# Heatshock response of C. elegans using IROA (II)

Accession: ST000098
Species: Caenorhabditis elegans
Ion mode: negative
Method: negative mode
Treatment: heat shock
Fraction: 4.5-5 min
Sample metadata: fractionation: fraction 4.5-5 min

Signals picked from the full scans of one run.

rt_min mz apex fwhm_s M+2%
3.06 159.9815 2.2e4 33 -
3.06 130.8746 2.2e4 11 -
3.08 234.9332 4.1e5 7 -
3.08 236.9311 3.0e5 6 -
3.08 93.0461 1.6e5 6 -
3.08 232.9139 1.2e5 50 -
3.08 205.0224 1.1e5 6 -
3.08 336.8576 6.1e4 41 -
3.08 294.9521 5.7e4 43 -
3.08 91.0123 5.3e4 6 -
3.08 452.9213 4.4e4 38 -
3.08 305.9164 4.1e4 45 -
3.08 316.8732 3.9e4 14 -
3.08 143.0553 3.9e4 6 -
3.08 172.9291 3.1e4 33 -
3.08 524.8468 3.1e4 37 -
3.08 324.9072 3.0e4 38 -
3.08 193.9260 2.4e4 9 -
3.08 149.0086 2.4e4 40 -
3.08 115.0035 2.3e4 24 -
3.08 156.9779 2.0e4 13 -
3.10 147.0295 9.4e4 9 -
3.10 259.9182 3.1e4 41 -
3.10 148.9423 2.5e4 41 -
3.10 227.8936 2.2e4 6 -
3.12 326.9022 3.9e5 43 -
3.12 102.9491 2.8e5 125 -
3.12 123.9460 1.4e5 164 -
3.12 112.9817 1.2e5 17 -
3.12 384.9341 1.1e5 39 -
3.12 238.9307 7.2e4 41 -
3.12 147.9416 6.3e4 123 -
3.12 197.9396 4.9e4 31 -
3.12 306.9171 4.4e4 41 -
3.12 299.9180 4.4e4 122 -
3.12 202.9177 4.2e4 57 -
3.12 508.8741 4.0e4 36 -
3.12 488.8924 3.6e4 37 -
3.12 259.9327 3.1e4 35 -
3.12 443.8293 3.0e4 33 -
3.12 199.9354 2.8e4 35 -
3.12 356.9226 2.6e4 37 -
3.12 232.9316 2.6e4 37 -
3.12 434.8703 2.5e4 12 -
3.12 186.9387 2.5e4 25 -
3.12 362.9400 2.4e4 20 -
3.12 242.9296 2.2e4 30 -
3.14 378.9171 4.1e5 41 -
3.14 316.9467 3.3e5 43 -
3.14 178.9484 3.1e5 125 -
3.14 394.8893 2.0e5 40 -
3.14 110.9700 1.1e5 163 -
3.14 87.9255 7.3e4 43 -
3.14 282.9352 5.8e4 129 -
3.14 285.9075 5.3e4 39 -
3.14 256.9197 5.1e4 41 -
3.14 113.0012 5.1e4 15 -
3.14 316.8956 4.2e4 38 -
3.14 165.9364 4.1e4 41 -
3.14 137.9417 3.9e4 37 -
3.14 182.9452 3.9e4 116 -
3.14 498.8476 3.8e4 33 -
3.14 318.8897 3.7e4 38 -
3.14 294.9138 3.7e4 21 -
3.14 153.9814 3.0e4 43 -
3.14 192.9704 3.0e4 33 -
3.14 247.9227 2.9e4 34 -
3.14 472.8317 2.5e4 8 -
3.14 140.9857 2.4e4 26 -
3.16 372.9002 2.5e5 45 -
3.16 388.8724 1.7e5 41 -
3.16 324.9232 4.2e4 38 -
3.16 160.8921 3.8e4 45 -
3.16 173.9365 3.4e4 33 -
3.16 148.9492 3.1e4 40 -
3.16 322.9124 3.1e4 33 -
3.16 134.9141 2.7e4 36 -
3.16 154.9461 2.1e4 30 -
3.18 114.9898 1.3e5 72 -
3.18 174.9631 1.0e5 70 -
3.18 119.0343 9.3e4 54 -
3.18 112.9730 7.5e4 15 -
3.18 359.8699 5.4e4 36 -
3.18 174.9311 5.1e4 13 -
3.18 240.9279 4.9e4 38 -
3.18 182.9769 3.4e4 44 -
3.18 190.9365 2.8e4 32 -
3.18 120.9383 2.3e4 27 -
3.18 249.9184 2.3e4 27 -
3.18 188.8870 2.1e4 9 -
3.18 242.9555 2.1e4 32 -
3.20 112.9896 1.3e5 121 -
3.20 90.9945 5.0e4 33 -
3.20 111.0088 3.9e4 30 -
3.20 139.9374 3.3e4 31 -
3.20 113.0175 2.3e4 20 -
3.22 178.9772 2.2e5 62 -
3.22 225.0162 1.9e5 6 -
3.22 271.0215 1.5e5 6 -
3.22 276.0167 1.4e5 6 -
